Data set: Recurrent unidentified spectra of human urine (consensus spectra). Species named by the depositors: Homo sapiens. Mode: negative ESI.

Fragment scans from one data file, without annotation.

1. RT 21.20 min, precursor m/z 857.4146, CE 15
LARGE at m/z 369.1750.
MEDIUM at m/z 175.0247,465.1380,465.2498,857.4088.
SMALL at m/z 113.0243,370.1785.

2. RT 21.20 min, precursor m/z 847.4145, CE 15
LARGE at m/z 465.2498.
MEDIUM at m/z 113.0243,175.0248,205.1236,381.1559.
SMALL at m/z 369.1745.

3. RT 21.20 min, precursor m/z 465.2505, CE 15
LARGE at m/z 178.2483.
MEDIUM at m/z 138.7102,337.6491.

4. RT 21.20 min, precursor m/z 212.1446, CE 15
LARGE at m/z 212.1445.

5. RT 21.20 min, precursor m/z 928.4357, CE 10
LARGE at m/z 462.1772.
MEDIUM at m/z 175.0247.
SMALL at m/z 286.1450.

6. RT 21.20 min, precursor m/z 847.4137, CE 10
LARGE at m/z 381.1557,465.2496.
MEDIUM at m/z 175.0247.
SMALL at m/z 369.1744,465.1395.

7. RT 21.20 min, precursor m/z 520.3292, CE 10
LARGE at m/z 520.3266.
SMALL at m/z 113.0240,175.0247.

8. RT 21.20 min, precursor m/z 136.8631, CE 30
LARGE at m/z 93.0345,136.8627.
MEDIUM at m/z 92.9199,92.9937.
SMALL at m/z 90.9042,92.9047.

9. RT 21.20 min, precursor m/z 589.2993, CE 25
LARGE at m/z 589.2982.
MEDIUM at m/z 113.0228,412.1785,413.1828.
SMALL at m/z 85.0277,116.9267,126.9031,175.0227,193.0335,414.1792,521.1911,522.2583.

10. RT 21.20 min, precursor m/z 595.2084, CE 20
LARGE at m/z 549.2021,595.2069.

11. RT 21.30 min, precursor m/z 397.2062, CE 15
LARGE at m/z 397.2056.

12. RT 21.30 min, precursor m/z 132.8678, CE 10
LARGE at m/z 132.8678.
SMALL at m/z 71.0137,76.9702,104.9763.

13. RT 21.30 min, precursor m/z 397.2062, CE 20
LARGE at m/z 397.2057.

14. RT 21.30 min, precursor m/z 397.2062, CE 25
LARGE at m/z 397.2057.
SMALL at m/z 96.9600.

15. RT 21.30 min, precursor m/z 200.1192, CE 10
LARGE at m/z 200.1191.
SMALL at m/z 199.8051.

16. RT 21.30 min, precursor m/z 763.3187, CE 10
LARGE at m/z 381.1549.
MEDIUM at m/z 193.0345,382.1584.
SMALL at m/z 175.0239.

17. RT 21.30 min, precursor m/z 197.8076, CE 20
LARGE at m/z 160.8417,162.8387,197.8077.

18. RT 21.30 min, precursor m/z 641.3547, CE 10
LARGE at m/z 641.3531.
SMALL at m/z 175.0234,226.0163,595.2435.

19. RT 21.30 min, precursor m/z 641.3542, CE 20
LARGE at m/z 641.3528.
SMALL at m/z 113.0228,175.0233,193.0335,226.0167,261.0727,379.1383,574.2678,595.2431,596.2463.

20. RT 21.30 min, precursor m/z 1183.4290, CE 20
LARGE at m/z 242.9818,244.9610,375.1121,377.0914,419.1019,493.1028.
MEDIUM at m/z 170.9602,230.9815,241.0024,260.9922,284.9921,286.9714,303.0908,304.9821,357.1015,363.1122,389.0914,393.1228,431.1019,433.0814,437.1126,479.1233,491.1236,509.2218,565.2114,625.2333,655.3310.
SMALL at m/z 303.0029.

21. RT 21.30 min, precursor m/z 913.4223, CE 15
LARGE at m/z 175.0247,381.1557,509.2758.
MEDIUM at m/z 113.0243,531.2585.

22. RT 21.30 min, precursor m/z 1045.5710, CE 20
LARGE at m/z 511.2897.
MEDIUM at m/z 512.2929,1045.5712.

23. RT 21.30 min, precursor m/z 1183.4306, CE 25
LARGE at m/z 170.9612,242.9826,244.9619,303.0918,375.1130,377.0922,389.0922,419.1029,433.0821.
MEDIUM at m/z 168.9819,200.9718,224.9719,230.9826,260.9932,286.9725,304.9831,333.1024,357.1024,359.0817,361.0974,431.1029,493.1037,509.2228,565.2122.
SMALL at m/z 118.9661,146.9611,241.0033,335.0815.

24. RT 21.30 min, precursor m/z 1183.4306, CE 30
LARGE at m/z 170.9612,200.9718,224.9719,242.9826,244.9619,286.9725,303.0918,357.1025,377.0923,389.0923,433.0822.
MEDIUM at m/z 118.9661,168.9819,230.9826,271.9490,317.1075,321.1021,331.0867,333.1025,335.0819,359.0817,361.0973,375.1130,404.0794,405.0876,419.1029,431.1030,509.2224.

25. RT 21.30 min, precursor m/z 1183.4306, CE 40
LARGE at m/z 114.9713,168.9819,170.9612,200.9718,244.9618,271.9490,303.0918,377.0922.
MEDIUM at m/z 72.9930,118.9662,128.9869,146.9611,224.9719,242.9826,243.9542,286.9725,307.0866,317.1075,321.1024,331.0868,333.1024,335.1177,357.1024,359.0818,361.0973,389.0923,404.0793,405.0873.

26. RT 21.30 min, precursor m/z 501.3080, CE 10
LARGE at m/z 501.3073.
SMALL at m/z 175.0247,325.0527.

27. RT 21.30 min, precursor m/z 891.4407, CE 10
LARGE at m/z 381.1558,509.2758.
MEDIUM at m/z 175.0246.
SMALL at m/z 509.2386.

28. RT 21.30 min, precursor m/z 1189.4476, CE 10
LARGE at m/z 381.1558.
MEDIUM at m/z 175.0248.
SMALL at m/z 113.0243.

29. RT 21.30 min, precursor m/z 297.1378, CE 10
LARGE at m/z 297.1378.
SMALL at m/z 297.0084,297.0444,297.1691,297.2041.

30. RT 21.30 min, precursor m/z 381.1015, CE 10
LARGE at m/z 381.1015.

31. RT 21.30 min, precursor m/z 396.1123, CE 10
LARGE at m/z 396.1121.
SMALL at m/z 113.0237,329.1004.

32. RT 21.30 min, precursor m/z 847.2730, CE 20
LARGE at m/z 113.0243,175.0248,216.9666,244.9618,375.1130,377.0922,381.1558,389.0923,419.1028,433.0822,493.1034,495.2071.
MEDIUM at m/z 170.9611,230.9824,242.9825,260.9930,286.9721,303.0916,304.9829,349.0970,357.1023,363.1129,405.0875,431.1027,465.2112,465.2500,509.2226,565.2125.

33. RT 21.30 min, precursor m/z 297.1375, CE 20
LARGE at m/z 297.1375.
SMALL at m/z 96.9594.

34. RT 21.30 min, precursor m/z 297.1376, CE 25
LARGE at m/z 297.1375.
MEDIUM at m/z 96.9594.
SMALL at m/z 217.0503.

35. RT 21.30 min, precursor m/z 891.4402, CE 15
LARGE at m/z 175.0248,381.1558,509.2757.
MEDIUM at m/z 113.0243.
SMALL at m/z 509.1898,509.2377.

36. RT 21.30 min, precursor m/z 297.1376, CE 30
LARGE at m/z 96.9594,297.1376.

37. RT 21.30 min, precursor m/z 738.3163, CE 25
LARGE at m/z 226.0165.
MEDIUM at m/z 227.0200.

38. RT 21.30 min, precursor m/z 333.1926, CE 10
LARGE at m/z 333.1914.
MEDIUM at m/z 333.2423.
SMALL at m/z 333.1707.

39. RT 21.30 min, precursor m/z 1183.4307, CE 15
LARGE at m/z 242.9826,244.9619,260.9932,291.0037,304.9832,375.1130,377.0922,419.1028,437.1134,479.1240,491.1241,493.1033,625.2332.
MEDIUM at m/z 170.9612,230.9824,247.0138,286.9726,303.0036,303.0917,363.1133,365.0041,389.0920,393.1236,431.1035,433.0819,449.1137,509.2229,553.1246.

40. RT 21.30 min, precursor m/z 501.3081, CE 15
LARGE at m/z 501.3071.
SMALL at m/z 113.0243,175.0247,325.0528,325.2389.

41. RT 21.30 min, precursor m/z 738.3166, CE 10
LARGE at m/z 226.0169.
MEDIUM at m/z 227.0204.

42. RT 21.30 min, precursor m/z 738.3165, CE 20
LARGE at m/z 226.0166.
MEDIUM at m/z 227.0202.

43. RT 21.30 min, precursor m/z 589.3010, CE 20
LARGE at m/z 589.2994.
SMALL at m/z 112.9852,113.0240,175.0246,193.0351,248.9601,304.9140.

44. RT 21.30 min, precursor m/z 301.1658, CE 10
LARGE at m/z 301.1655.
MEDIUM at m/z 115.0397.

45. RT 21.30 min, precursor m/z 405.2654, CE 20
LARGE at m/z 405.2649.

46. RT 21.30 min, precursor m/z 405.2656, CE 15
LARGE at m/z 405.2649.

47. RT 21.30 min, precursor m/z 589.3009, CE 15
LARGE at m/z 589.2995.
SMALL at m/z 113.0240,175.0245,304.9140,316.9480.

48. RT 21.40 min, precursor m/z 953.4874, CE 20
LARGE at m/z 465.2477,953.4867.
MEDIUM at m/z 465.1369,466.2511.

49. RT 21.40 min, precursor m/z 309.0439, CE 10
LARGE at m/z 309.0438.
SMALL at m/z 229.0867.

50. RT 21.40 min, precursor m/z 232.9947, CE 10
LARGE at m/z 232.9947.
SMALL at m/z 153.0377.

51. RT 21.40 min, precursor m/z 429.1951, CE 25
LARGE at m/z 429.1949.
SMALL at m/z 113.0235.
